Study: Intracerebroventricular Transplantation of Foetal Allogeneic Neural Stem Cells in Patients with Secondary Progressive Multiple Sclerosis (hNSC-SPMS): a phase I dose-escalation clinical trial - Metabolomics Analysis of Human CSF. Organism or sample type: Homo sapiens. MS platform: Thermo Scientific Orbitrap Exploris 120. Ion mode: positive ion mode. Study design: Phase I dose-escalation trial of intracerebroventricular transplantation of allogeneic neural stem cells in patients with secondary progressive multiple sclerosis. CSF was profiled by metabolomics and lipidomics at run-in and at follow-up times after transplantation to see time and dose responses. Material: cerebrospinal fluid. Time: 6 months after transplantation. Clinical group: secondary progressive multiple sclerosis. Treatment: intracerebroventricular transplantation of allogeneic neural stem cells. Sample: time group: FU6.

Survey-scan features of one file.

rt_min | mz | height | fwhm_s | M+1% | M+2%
3.79 | 792.5904 | 2.0e5 | 2 | 56 | -
3.79 | 729.5912 | 1.8e5 | 2 | - | -
3.79 | 536.1662 | 1.1e5 | 1 | - | -
3.79 | 535.1706 | 1.1e5 | 1 | - | -
3.79 | 341.3051 | 1.1e5 | 1 | - | -
3.79 | 253.2162 | 1.0e5 | 1 | - | -
3.80 | 105.9537 | 5.3e5 | 1 | - | -
3.80 | 145.9792 | 4.0e5 | 1 | - | -
3.80 | 230.1400 | 3.0e5 | 1 | - | -
3.80 | 405.8242 | 8.6e5 | 1 | - | -
3.80 | 73.5318 | 6.0e5 | 2 | - | -
3.80 | 506.2307 | 4.5e5 | 1 | - | -
3.80 | 413.2668 | 4.1e5 | 3 | - | -
3.80 | 413.7559 | 4.0e5 | 4 | - | -
3.80 | 732.5546 | 2.5e5 | 5 | - | -
3.80 | 69.9937 | 2.5e5 | 4 | - | -
3.80 | 556.1727 | 2.2e5 | 4 | - | -
3.80 | 147.9774 | 2.1e5 | 1 | - | -
3.80 | 69.4951 | 1.9e5 | 3 | - | -
3.80 | 83.5359 | 1.6e5 | 2 | - | -
3.81 | 290.8873 | 9.1e5 | 1 | - | -
3.81 | 464.7227 | 9.1e5 | 1 | - | -
3.81 | 303.9042 | 9.0e5 | 1 | - | -
3.81 | 132.0353 | 8.5e5 | 3 | - | -
3.81 | 331.9139 | 8.4e5 | 1 | - | -
3.81 | 157.9739 | 8.4e5 | 2 | - | -
3.81 | 392.2586 | 8.3e5 | 3 | 63 | -
3.81 | 410.7507 | 8.3e5 | 2 | 44 | -
3.81 | 302.9162 | 8.0e5 | 2 | - | -
3.81 | 226.0122 | 7.7e5 | 1 | - | -
3.81 | 478.7156 | 7.6e5 | 1 | 86 | -
3.81 | 94.5457 | 7.5e5 | 1 | - | -
3.81 | 798.5374 | 7.4e5 | 1 | 65 | -
3.81 | 491.7134 | 7.3e5 | 1 | 45 | -
3.81 | 364.7976 | 7.2e5 | 1 | - | -
3.81 | 288.8889 | 7.2e5 | 1 | - | -
3.81 | 762.5924 | 7.2e5 | 4 | - | -
3.81 | 318.7923 | 7.1e5 | 1 | - | -
3.81 | 188.9786 | 7.1e5 | 2 | - | -
3.81 | 296.0380 | 6.9e5 | 2 | - | -
3.81 | 434.3063 | 6.9e5 | 3 | 40 | -
3.81 | 107.0200 | 6.8e5 | 3 | - | -
3.81 | 332.9114 | 6.5e5 | 1 | - | -
3.81 | 424.7665 | 6.4e5 | 3 | 64 | -
3.81 | 307.8996 | 6.4e5 | 2 | - | -
3.81 | 291.8848 | 6.0e5 | 1 | - | -
3.81 | 785.5296 | 5.7e5 | 2 | 108 | -
3.81 | 142.9912 | 5.4e5 | 2 | - | -
3.81 | 117.5302 | 5.4e5 | 3 | - | -
3.81 | 419.2587 | 5.3e5 | 2 | - | -
3.81 | 169.9773 | 5.2e5 | 2 | - | -
3.81 | 515.6783 | 5.2e5 | 1 | 46 | -
3.81 | 78.5004 | 5.0e5 | 1 | - | -
3.81 | 335.1670 | 5.0e5 | 4 | - | -
3.81 | 333.0475 | 4.8e5 | 2 | - | -
3.81 | 418.7582 | 4.7e5 | 2 | - | -
3.81 | 812.5517 | 4.6e5 | 2 | - | -
3.81 | 811.5445 | 4.6e5 | 2 | - | -
3.81 | 444.7638 | 4.6e5 | 2 | 84 | -
3.81 | 157.9885 | 4.5e5 | 2 | - | -
3.81 | 161.9953 | 4.4e5 | 2 | - | -
3.81 | 201.9910 | 4.2e5 | 2 | - | -
3.81 | 133.0330 | 4.0e5 | 3 | - | -
3.81 | 125.5356 | 3.9e5 | 3 | - | -
3.81 | 300.9207 | 3.9e5 | 2 | - | -
3.81 | 197.0008 | 3.9e5 | 2 | - | -
3.81 | 248.1477 | 3.7e5 | 6 | - | -
3.81 | 145.9545 | 3.5e5 | 2 | - | -
3.81 | 860.5090 | 3.4e5 | 2 | - | -
3.81 | 123.0405 | 3.3e5 | 2 | - | -
3.81 | 95.0441 | 3.2e5 | 2 | - | -
3.81 | 744.5910 | 3.1e5 | 3 | - | -
3.81 | 296.9655 | 3.1e5 | 1 | - | -
3.81 | 884.5095 | 3.0e5 | 2 | - | -
3.81 | 504.3454 | 2.9e5 | 2 | - | -
3.81 | 566.6744 | 2.9e5 | 2 | - | -
3.81 | 425.7561 | 2.9e5 | 2 | - | -
3.81 | 504.7213 | 2.8e5 | 3 | - | -
3.81 | 449.7266 | 2.6e5 | 2 | - | -
3.81 | 222.0325 | 2.6e5 | 1 | - | -
3.81 | 313.9289 | 2.4e5 | 4 | - | -
3.81 | 128.9509 | 2.4e5 | 3 | - | -
3.81 | 702.2142 | 2.3e5 | 20 | - | -
3.81 | 746.5705 | 2.2e5 | 3 | - | -
3.81 | 429.0890 | 2.1e5 | 7 | - | -
3.81 | 427.2979 | 2.1e5 | 2 | - | -
3.81 | 734.5707 | 1.8e5 | 3 | - | -
3.81 | 125.9864 | 9.0e5 | 2 | - | -
3.81 | 114.9643 | 8.2e5 | 7 | - | -
3.81 | 271.9166 | 8.2e5 | 1 | - | -
3.81 | 101.5090 | 6.9e5 | 2 | - | -
3.81 | 196.0168 | 6.8e5 | 5 | - | -
3.81 | 139.0411 | 6.7e5 | 2 | - | -
3.81 | 203.0218 | 6.5e5 | 2 | - | -
3.81 | 167.9864 | 6.1e5 | 1 | - | -
3.81 | 398.7615 | 6.0e5 | 2 | - | -
3.81 | 213.9462 | 5.9e5 | 1 | - | -
3.81 | 119.5230 | 5.4e5 | 6 | - | -
3.81 | 122.9640 | 5.4e5 | 2 | - | -
3.81 | 129.5358 | 5.0e5 | 3 | - | -
3.81 | 407.2579 | 5.0e5 | 1 | - | -
3.81 | 505.7291 | 4.3e5 | 2 | - | -
3.81 | 120.0257 | 4.2e5 | 2 | - | -
3.81 | 185.9970 | 4.1e5 | 2 | - | -
3.81 | 160.9698 | 3.5e5 | 2 | - | -
3.81 | 208.0153 | 3.4e5 | 2 | - | -
3.81 | 107.5175 | 3.4e5 | 5 | - | -
3.81 | 77.0012 | 3.2e5 | 6 | - | -
3.81 | 228.0076 | 2.9e5 | 1 | - | -
3.81 | 506.3610 | 2.9e5 | 3 | - | -
3.81 | 398.7507 | 2.8e5 | 2 | - | -
3.81 | 67.9959 | 2.8e5 | 5 | - | -
3.81 | 143.9809 | 2.6e5 | 2 | - | -
3.81 | 155.9744 | 2.3e5 | 1 | - | -
3.81 | 299.8790 | 2.3e5 | 2 | - | -
3.81 | 407.0664 | 2.2e5 | 2 | - | -
3.81 | 742.5756 | 1.7e5 | 4 | - | -
3.82 | 122.5473 | 6.8e5 | 4 | - | -
3.82 | 200.9957 | 6.6e5 | 2 | - | -
3.82 | 336.9098 | 6.3e5 | 2 | - | -
3.82 | 296.5381 | 4.4e5 | 2 | - | -
3.82 | 175.4918 | 3.9e5 | 2 | - | -
3.82 | 400.7482 | 3.3e5 | 2 | - | -
3.82 | 78.9990 | 2.8e5 | 5 | - | -
3.82 | 113.5185 | 2.7e5 | 2 | - | -
3.82 | 92.5036 | 2.7e5 | 4 | - | -
3.82 | 133.5301 | 2.7e5 | 2 | - | -
3.82 | 423.7588 | 2.6e5 | 3 | - | -
3.82 | 872.5089 | 2.2e5 | 2 | - | -
3.82 | 169.0060 | 1.9e5 | 5 | - | -
3.82 | 413.7799 | 7.8e5 | 2 | 40 | -
3.82 | 295.8831 | 5.4e5 | 2 | - | -
3.82 | 91.0087 | 5.2e5 | 2 | - | -
3.82 | 153.9485 | 4.6e5 | 2 | - | -
3.82 | 393.7403 | 4.3e5 | 2 | - | -
3.82 | 102.5357 | 4.2e5 | 4 | - | -
3.82 | 356.2938 | 4.0e5 | 2 | - | -
3.82 | 406.2744 | 3.8e5 | 2 | - | -
3.82 | 155.9873 | 3.7e5 | 5 | - | -
3.82 | 340.9057 | 3.4e5 | 2 | - | -
3.82 | 481.7229 | 3.0e5 | 2 | - | -
3.82 | 417.7505 | 2.6e5 | 2 | - | -
3.82 | 143.9968 | 2.3e5 | 1 | - | -
3.82 | 384.3251 | 2.2e5 | 3 | - | -
3.82 | 333.5479 | 2.1e5 | 5 | - | -
3.82 | 224.9885 | 2.0e5 | 5 | - | -
3.82 | 119.5168 | 1.8e5 | 3 | - | -
3.83 | 173.9817 | 6.9e5 | 3 | - | -
3.83 | 343.2858 | 6.4e5 | 4 | - | -
3.83 | 158.9861 | 5.1e5 | 11 | - | -
3.83 | 175.9805 | 5.1e5 | 3 | - | -
3.83 | 100.0141 | 4.7e5 | 4 | - | -
3.83 | 178.9907 | 4.3e5 | 4 | - | -
3.83 | 399.2641 | 3.6e5 | 2 | - | -
3.83 | 338.9067 | 3.0e5 | 2 | - | -
3.83 | 172.9775 | 2.8e5 | 2 | - | -
3.83 | 96.9610 | 2.8e5 | 3 | - | -
3.83 | 379.2508 | 2.5e5 | 2 | - | -
3.83 | 334.0460 | 2.3e5 | 3 | - | -
3.83 | 130.1591 | 1.7e5 | 10 | - | -
3.83 | 115.9642 | 7.0e5 | 6 | - | -
3.83 | 420.2898 | 6.0e5 | 4 | - | -
3.83 | 151.9497 | 5.5e5 | 2 | - | -
3.83 | 119.5281 | 5.3e5 | 3 | - | -
3.83 | 117.9596 | 4.1e5 | 13 | - | -
3.83 | 500.2272 | 3.4e5 | 3 | - | -
3.83 | 537.1497 | 3.2e5 | 6 | - | -
3.83 | 259.0286 | 2.9e5 | 5 | - | -
3.83 | 167.9634 | 2.8e5 | 4 | - | -
3.83 | 125.9643 | 2.6e5 | 3 | - | -
3.83 | 104.0082 | 2.5e5 | 3 | - | -
3.83 | 130.9583 | 2.5e5 | 2 | - | -
3.83 | 412.7775 | 2.2e5 | 2 | - | -
3.83 | 105.0164 | 2.1e5 | 2 | - | -
3.83 | 121.9580 | 2.0e5 | 3 | - | -
3.83 | 119.5139 | 1.9e5 | 3 | - | -
3.83 | 150.9958 | 1.7e5 | 3 | - | -
3.83 | 116.5243 | 8.5e5 | 4 | - | -
3.83 | 703.5755 | 6.9e5 | 6 | - | -
3.83 | 300.0551 | 2.9e5 | 7 | - | -
3.83 | 95.0033 | 2.1e5 | 2 | - | -
3.83 | 101.0117 | 2.0e5 | 4 | - | -
3.84 | 126.9721 | 7.5e5 | 6 | - | -
3.84 | 95.5019 | 6.1e5 | 3 | - | -
3.84 | 149.9880 | 4.1e5 | 2 | - | -
3.84 | 196.9936 | 1.3e5 | 2 | - | -
3.84 | 785.6535 | 1.0e5 | 2 | - | -
3.84 | 668.1773 | 2.1e5 | 9 | - | -
3.84 | 707.1700 | 1.5e5 | 1 | - | -
3.84 | 110.0346 | 1.3e5 | 2 | - | -
3.84 | 354.9321 | 1.3e5 | 1 | - | -
3.85 | 110.0086 | 2.6e5 | 5 | - | -
3.85 | 114.0551 | 1.2e5 | 2 | - | -
3.85 | 91.5047 | 8.8e5 | 4 | - | -
3.85 | 251.9346 | 2.2e5 | 5 | - | -
3.85 | 407.8199 | 2.0e5 | 6 | - | -
3.86 | 234.1320 | 6.3e5 | 12 | - | -
3.86 | 119.0294 | 6.1e5 | 2 | - | -
3.86 | 121.0649 | 1.4e5 | 2 | - | -
3.86 | 535.1706 | 1.4e5 | 2 | - | -
